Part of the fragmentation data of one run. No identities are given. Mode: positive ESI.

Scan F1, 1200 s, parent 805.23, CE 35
(303.30,8.0)|(332.12,11.7)|(333.92,8.8)|(347.06,100.0)|(348.24,43.4)|(349.11,45.8)|(389.13,28.3)|(391.25,32.6)|(479.13,16.7)|(480.14,20.4)|(481.14,25.1)|(509.06,18.1)|(641.09,8.9)|(642.31,29.8)|(643.12,28.5)|(672.58,17.3)|(673.46,12.9)|(683.83,10.5)|(704.71,13.7)|(723.51,9.8)|(730.31,8.4)|(786.68,8.2)

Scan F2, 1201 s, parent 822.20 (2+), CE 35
(347.13,13.7)|(421.13,22.8)|(476.22,6.3)|(487.15,5.2)|(582.99,11.7)|(640.10,6.0)|(649.11,97.9)|(756.06,5.6)|(841.09,36.1)|(1186.44,19.8)|(1187.05,100.0)

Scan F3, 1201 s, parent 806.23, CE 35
(247.36,12.5)|(347.05,47.0)|(348.35,100.0)|(349.22,37.0)|(350.29,27.3)|(390.33,20.3)|(523.50,19.2)|(552.10,12.9)|(568.51,15.8)|(643.72,17.2)|(644.32,11.6)|(688.75,23.0)|(700.53,29.6)|(716.00,25.9)|(724.81,43.8)|(763.03,36.5)|(764.35,13.1)|(781.38,12.3)|(788.08,16.5)|(791.89,29.9)|(793.79,12.0)|(795.08,96.0)

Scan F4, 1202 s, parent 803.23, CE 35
(331.10,4.1)|(332.15,15.2)|(347.14,100.0)|(389.16,28.3)|(479.11,27.5)|(491.07,5.9)|(508.91,9.1)|(641.01,16.8)|(670.78,14.7)

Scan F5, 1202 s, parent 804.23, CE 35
(331.92,13.5)|(347.13,100.0)|(389.15,9.3)|(479.08,12.7)|(509.13,6.1)|(641.00,8.4)|(671.00,10.5)

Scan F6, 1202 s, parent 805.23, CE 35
(331.29,7.5)|(347.17,100.0)|(348.31,46.8)|(349.19,44.9)|(389.19,23.7)|(390.37,12.7)|(415.02,7.3)|(416.38,8.8)|(479.18,10.5)|(480.06,8.6)|(481.17,12.8)|(492.38,8.0)|(511.06,9.3)|(520.95,10.6)|(641.78,11.7)|(643.15,25.9)|(674.34,5.9)|(729.47,6.2)|(730.48,7.5)|(763.31,7.0)|(791.76,14.8)|(794.63,6.5)

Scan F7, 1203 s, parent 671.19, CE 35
(332.08,4.2)|(347.12,100.0)|(508.88,7.2)

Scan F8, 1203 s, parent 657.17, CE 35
(318.14,4.2)|(333.07,100.0)|(495.12,6.7)

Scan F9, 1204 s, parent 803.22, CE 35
(332.12,12.4)|(347.18,100.0)|(389.23,25.7)|(479.10,31.1)|(491.09,7.1)|(509.04,8.6)|(640.86,17.9)|(670.76,8.1)

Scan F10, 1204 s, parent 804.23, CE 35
(332.08,10.4)|(347.08,100.0)|(389.21,7.1)|(479.02,9.1)|(509.05,7.0)|(640.95,6.8)|(670.79,13.3)

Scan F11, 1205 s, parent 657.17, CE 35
(318.07,4.3)|(333.10,100.0)|(494.96,8.3)

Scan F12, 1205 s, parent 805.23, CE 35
(332.20,23.2)|(347.22,100.0)|(348.24,77.7)|(349.16,28.9)|(389.17,15.4)|(390.11,21.1)|(391.15,16.9)|(444.89,8.0)|(479.00,16.7)|(480.16,16.5)|(481.19,10.7)|(521.22,12.6)|(551.18,9.2)|(557.41,8.7)|(600.41,8.0)|(641.83,20.6)|(642.85,44.9)|(643.46,8.7)|(672.89,28.1)|(684.18,7.6)|(730.04,15.1)|(773.34,8.3)

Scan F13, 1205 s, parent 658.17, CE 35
(318.17,5.2)|(319.19,5.3)|(333.05,83.2)|(334.06,100.0)|(495.16,4.9)|(496.04,14.7)

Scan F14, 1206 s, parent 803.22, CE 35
(332.22,16.9)|(347.07,100.0)|(389.11,21.1)|(479.14,27.5)|(508.93,13.2)|(640.96,10.9)|(670.76,10.2)

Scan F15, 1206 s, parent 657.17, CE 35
(318.15,5.6)|(333.08,100.0)|(495.00,7.7)

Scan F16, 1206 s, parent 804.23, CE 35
(332.08,8.4)|(333.24,11.3)|(347.07,100.0)|(348.16,57.1)|(389.12,26.4)|(390.18,21.6)|(479.06,18.2)|(480.12,21.4)|(491.02,7.3)|(492.13,4.1)|(508.98,12.4)|(510.02,7.4)|(521.58,4.2)|(641.02,11.6)|(642.15,13.6)|(671.00,7.7)|(671.92,6.6)|(729.51,4.2)

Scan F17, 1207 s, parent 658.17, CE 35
(318.12,5.1)|(319.06,6.6)|(333.13,89.4)|(334.11,100.0)|(495.19,4.3)|(496.12,11.4)

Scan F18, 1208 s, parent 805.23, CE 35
(317.06,14.9)|(334.07,14.4)|(337.26,16.7)|(347.18,100.0)|(348.11,63.7)|(349.12,93.1)|(426.17,14.4)|(475.93,11.4)|(480.19,15.2)|(480.97,25.7)|(504.07,14.6)|(510.23,9.6)|(510.96,10.3)|(522.02,52.2)|(654.56,11.6)|(671.72,11.1)|(673.00,29.4)|(683.88,51.5)|(696.13,15.6)|(701.64,14.8)|(787.47,51.5)|(805.03,10.1)

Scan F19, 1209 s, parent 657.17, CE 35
(318.13,5.0)|(333.09,100.0)|(495.01,8.6)

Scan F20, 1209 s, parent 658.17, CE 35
(318.04,4.7)|(319.09,4.9)|(333.05,70.3)|(334.19,100.0)|(495.05,5.4)|(496.05,10.6)

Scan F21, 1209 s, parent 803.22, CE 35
(332.04,13.7)|(347.07,100.0)|(389.20,15.6)|(479.03,11.5)|(641.06,9.8)|(670.87,14.2)

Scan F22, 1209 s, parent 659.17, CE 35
(318.09,4.9)|(319.09,5.6)|(320.22,5.5)|(333.14,86.4)|(334.14,74.6)|(335.18,100.0)|(479.17,6.0)|(494.96,6.6)|(496.32,9.0)|(497.18,9.3)

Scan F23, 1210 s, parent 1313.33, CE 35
(625.37,100.0)|(819.49,70.4)

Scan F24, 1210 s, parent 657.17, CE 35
(318.20,5.0)|(333.05,100.0)|(494.91,7.1)

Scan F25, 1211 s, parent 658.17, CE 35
(333.10,78.6)|(334.12,100.0)|(495.94,13.8)

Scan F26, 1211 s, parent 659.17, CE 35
(320.18,5.3)|(333.10,99.5)|(334.09,78.0)|(335.17,100.0)|(479.14,6.3)|(494.93,4.5)|(496.23,9.8)|(497.13,15.2)

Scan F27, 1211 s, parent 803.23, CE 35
(331.10,5.4)|(332.16,12.9)|(347.18,100.0)|(389.24,11.5)|(479.03,14.2)|(491.19,4.6)|(509.09,7.9)|(641.06,5.9)|(670.80,8.3)|(729.32,7.2)

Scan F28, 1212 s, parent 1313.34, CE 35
(1281.61,100.0)

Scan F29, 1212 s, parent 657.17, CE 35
(318.03,5.3)|(333.05,100.0)|(495.08,7.8)

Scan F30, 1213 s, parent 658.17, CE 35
(318.08,5.3)|(319.22,4.6)|(333.07,74.2)|(334.16,100.0)|(496.10,11.6)

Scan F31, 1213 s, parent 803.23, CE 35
(332.18,14.8)|(347.18,100.0)|(479.20,7.0)|(509.00,13.2)|(670.73,10.1)|(729.28,13.5)|(748.83,5.0)|(785.33,4.7)

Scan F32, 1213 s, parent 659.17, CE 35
(320.02,6.9)|(333.07,98.0)|(334.13,98.6)|(335.12,100.0)|(479.14,5.6)|(496.07,11.0)|(497.15,14.5)

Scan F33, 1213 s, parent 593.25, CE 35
(197.00,24.2)|(230.39,23.3)|(342.18,43.1)|(345.18,75.0)|(352.70,21.0)|(381.24,53.9)|(395.38,23.6)|(417.44,23.3)|(420.08,45.8)|(421.24,29.5)|(474.06,31.2)|(502.76,76.6)|(511.61,33.7)|(526.97,100.0)|(534.78,70.1)|(543.31,19.5)|(547.33,25.6)|(568.16,21.0)|(568.77,29.6)|(571.53,48.7)|(575.38,54.5)|(576.41,23.7)

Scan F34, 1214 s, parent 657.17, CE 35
(318.13,5.6)|(333.06,100.0)|(494.95,7.0)

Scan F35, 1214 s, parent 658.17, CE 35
(319.15,4.3)|(333.02,80.2)|(334.04,100.0)|(496.12,14.7)

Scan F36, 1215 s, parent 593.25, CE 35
(272.12,14.8)|(325.60,21.0)|(326.21,15.4)|(338.99,23.4)|(381.21,48.7)|(388.16,25.6)|(395.42,23.5)|(399.20,17.3)|(410.23,57.2)|(417.40,20.3)|(419.55,20.5)|(444.14,27.6)|(453.10,23.0)|(459.68,72.9)|(498.09,23.8)|(505.21,17.9)|(519.23,27.6)|(536.60,32.9)|(561.81,17.9)|(565.14,37.2)|(569.46,62.2)|(575.27,100.0)

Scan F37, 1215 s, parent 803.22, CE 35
(331.41,6.0)|(332.17,5.1)|(333.22,4.7)|(347.16,100.0)|(389.05,10.5)|(479.20,18.8)|(521.18,5.7)|(573.15,4.8)|(640.91,11.7)|(670.42,14.8)|(671.21,17.8)|(672.85,6.0)|(729.30,7.1)|(736.67,17.2)|(737.40,8.9)|(769.16,7.6)|(779.88,9.2)|(783.93,5.2)|(785.12,11.3)

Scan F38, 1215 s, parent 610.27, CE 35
(195.10,17.4)|(196.21,6.4)|(236.09,8.9)|(237.19,6.9)|(365.16,9.5)|(366.23,17.1)|(368.17,6.3)|(369.21,8.7)|(397.18,70.2)|(398.20,100.0)|(435.33,4.1)|(436.16,13.1)|(437.20,11.0)|(448.13,88.8)|(449.13,99.1)|(577.18,9.2)|(578.33,32.8)|(592.18,6.8)

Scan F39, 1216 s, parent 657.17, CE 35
(317.99,5.4)|(333.08,100.0)|(495.00,8.5)

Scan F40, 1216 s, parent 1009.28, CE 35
(339.27,16.5)|(462.05,23.4)|(499.82,7.9)|(562.53,8.3)|(656.36,35.6)|(660.43,9.4)|(713.81,28.0)|(780.51,5.8)|(829.48,17.6)|(896.33,18.8)|(918.47,18.8)|(930.88,31.5)|(945.17,15.2)|(946.72,75.2)|(977.04,100.0)|(988.65,52.7)|(989.50,30.8)

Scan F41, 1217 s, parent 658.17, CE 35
(318.11,4.9)|(333.07,87.0)|(334.07,100.0)|(495.88,13.5)

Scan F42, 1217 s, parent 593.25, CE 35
(310.03,50.9)|(325.61,17.9)|(348.24,39.4)|(365.29,19.7)|(381.02,100.0)|(395.23,25.3)|(403.37,23.3)|(417.23,20.4)|(418.21,18.6)|(419.76,23.1)|(446.13,22.0)|(447.34,15.8)|(459.18,74.2)|(468.69,45.3)|(474.14,24.0)|(485.35,17.6)|(500.02,31.5)|(511.74,44.6)|(552.31,21.8)|(569.12,27.2)|(575.12,47.8)|(581.31,41.6)

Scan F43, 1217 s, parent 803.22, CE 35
(331.40,6.9)|(332.21,13.1)|(347.14,100.0)|(389.18,10.0)|(479.29,8.2)|(508.96,20.4)|(512.37,10.3)|(563.83,8.8)|(591.95,8.2)|(658.33,8.5)|(670.80,12.3)|(672.91,6.3)|(699.35,8.4)|(715.48,12.2)|(729.29,20.3)|(731.97,10.7)|(737.40,8.4)|(755.45,8.3)|(770.72,22.0)|(778.32,8.5)|(780.16,14.1)|(784.16,22.3)

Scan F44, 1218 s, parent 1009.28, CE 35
(297.87,11.9)|(683.40,6.0)|(847.64,55.3)|(895.64,45.1)|(928.28,43.1)|(942.56,100.0)|(971.69,35.0)|(979.73,55.2)|(983.08,52.5)|(983.73,14.3)|(992.06,43.1)

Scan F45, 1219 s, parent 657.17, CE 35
(318.09,6.1)|(333.10,100.0)|(494.96,6.7)

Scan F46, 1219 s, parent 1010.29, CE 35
(358.46,9.6)|(667.54,25.5)|(770.13,30.2)|(804.41,32.3)|(821.47,48.7)|(835.04,22.2)|(848.26,37.2)|(960.74,70.2)|(972.03,83.3)|(977.98,17.1)|(981.65,64.7)|(992.48,100.0)

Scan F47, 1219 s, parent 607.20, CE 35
(363.26,9.9)|(395.19,100.0)|(575.22,5.2)|(589.12,4.2)

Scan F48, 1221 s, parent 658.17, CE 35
(318.06,6.8)|(319.13,6.9)|(333.06,95.8)|(334.12,100.0)|(495.82,12.1)

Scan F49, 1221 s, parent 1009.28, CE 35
(339.38,32.0)|(553.04,27.4)|(680.08,18.3)|(800.99,10.7)|(803.20,26.9)|(811.50,38.8)|(847.00,59.8)|(939.75,57.6)|(964.03,100.0)|(984.03,96.1)

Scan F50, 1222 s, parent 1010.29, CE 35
(551.21,49.7)|(611.21,47.9)|(762.35,26.4)|(802.05,61.3)|(838.27,11.2)|(863.40,42.7)|(878.32,36.0)|(928.52,9.4)|(959.94,41.7)|(978.19,12.0)|(985.22,100.0)

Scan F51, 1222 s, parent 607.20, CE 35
(363.29,7.3)|(395.21,100.0)

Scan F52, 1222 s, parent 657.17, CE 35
(333.06,100.0)|(494.97,7.9)

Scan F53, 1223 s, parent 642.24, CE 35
(291.18,14.9)|(323.04,18.7)|(367.10,15.2)|(379.29,52.8)|(396.94,18.2)|(429.36,33.6)|(430.29,27.4)|(449.39,29.2)|(462.11,16.7)|(464.31,18.5)|(466.07,23.2)|(474.98,22.9)|(558.18,87.6)|(559.06,55.9)|(589.06,31.0)|(590.40,25.8)|(605.97,21.6)|(606.88,100.0)|(610.41,16.2)|(613.15,19.6)|(614.23,23.4)|(624.38,69.9)

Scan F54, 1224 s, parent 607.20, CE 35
(363.27,7.1)|(395.28,100.0)

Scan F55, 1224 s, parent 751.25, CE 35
(281.01,8.4)|(291.18,11.3)|(311.27,35.5)|(314.98,12.1)|(323.24,91.2)|(325.19,87.4)|(333.15,11.4)|(335.32,21.9)|(363.24,8.6)|(373.26,15.0)|(377.25,11.3)|(383.18,8.4)|(401.17,30.7)|(419.37,8.6)|(483.14,10.3)|(541.09,48.3)|(553.39,9.5)|(558.94,100.0)|(589.17,34.4)|(680.73,16.1)|(733.24,19.1)|(739.44,13.7)

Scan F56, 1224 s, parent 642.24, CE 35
(187.23,12.0)|(191.22,17.4)|(193.31,17.5)|(215.27,15.7)|(341.24,14.1)|(355.14,20.9)|(379.23,67.5)|(429.36,16.2)|(430.29,27.0)|(436.16,18.9)|(448.55,16.1)|(466.16,12.1)|(557.35,17.8)|(558.31,50.0)|(559.11,75.8)|(571.38,19.7)|(606.56,100.0)|(607.29,20.7)|(613.40,48.1)|(614.31,38.9)|(624.16,92.8)|(627.90,13.4)

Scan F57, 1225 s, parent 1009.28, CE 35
(507.24,16.5)|(574.53,20.3)|(641.29,30.0)|(716.31,8.3)|(783.37,22.5)|(844.95,24.3)|(847.54,17.9)|(877.24,31.9)|(947.17,6.0)|(973.55,6.6)|(977.34,100.0)|(990.96,10.0)|(994.57,48.9)

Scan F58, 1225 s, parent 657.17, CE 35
(318.01,5.6)|(333.08,100.0)|(494.93,6.2)

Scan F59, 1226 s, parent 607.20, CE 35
(363.22,8.2)|(395.19,100.0)

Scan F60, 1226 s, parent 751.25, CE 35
(231.14,6.0)|(263.09,6.4)|(279.29,8.7)|(291.28,25.7)|(311.16,39.6)|(315.05,6.6)|(323.21,52.1)|(325.07,40.0)|(333.48,12.5)|(335.21,10.1)|(340.91,8.2)|(369.28,13.8)|(401.14,6.8)|(419.13,6.4)|(505.19,10.9)|(523.21,16.4)|(537.06,7.6)|(540.99,27.6)|(559.17,100.0)|(702.80,11.2)|(733.35,13.4)|(734.20,8.6)

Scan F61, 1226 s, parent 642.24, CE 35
(189.31,10.3)|(191.20,10.4)|(217.06,8.5)|(306.12,9.2)|(354.68,8.4)|(379.04,13.9)|(409.69,10.3)|(429.10,12.5)|(430.15,18.1)|(448.20,11.5)|(479.82,8.5)|(557.05,13.0)|(558.00,18.5)|(559.02,45.9)|(589.26,17.0)|(592.13,11.8)|(598.38,22.4)|(606.62,74.4)|(610.23,15.6)|(613.54,8.4)|(614.45,31.1)|(624.32,100.0)

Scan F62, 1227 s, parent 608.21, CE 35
(363.31,8.9)|(364.23,4.8)|(395.25,100.0)|(396.30,32.3)|(446.07,4.1)|(448.16,10.4)

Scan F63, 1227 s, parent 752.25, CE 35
(311.01,43.9)|(312.07,29.4)|(323.16,18.0)|(325.34,20.6)|(326.26,31.2)|(392.43,15.4)|(421.16,17.2)|(435.02,32.3)|(514.25,17.1)|(523.08,16.6)|(524.22,27.1)|(538.18,15.8)|(541.96,34.9)|(558.96,26.1)|(559.98,100.0)|(576.22,19.9)|(603.84,16.8)|(608.42,17.6)|(631.11,16.5)|(691.31,21.5)|(733.59,23.6)|(734.28,37.7)

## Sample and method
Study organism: Spinacia oleracea
Mass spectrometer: LTQ-FT (Thermo Fisher Scientific)
Run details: organism: Spinacia oleracea; tissue: leaf; cultivar: Nihon
Dataset: Comparison of leaf metabolites among spinach varieties
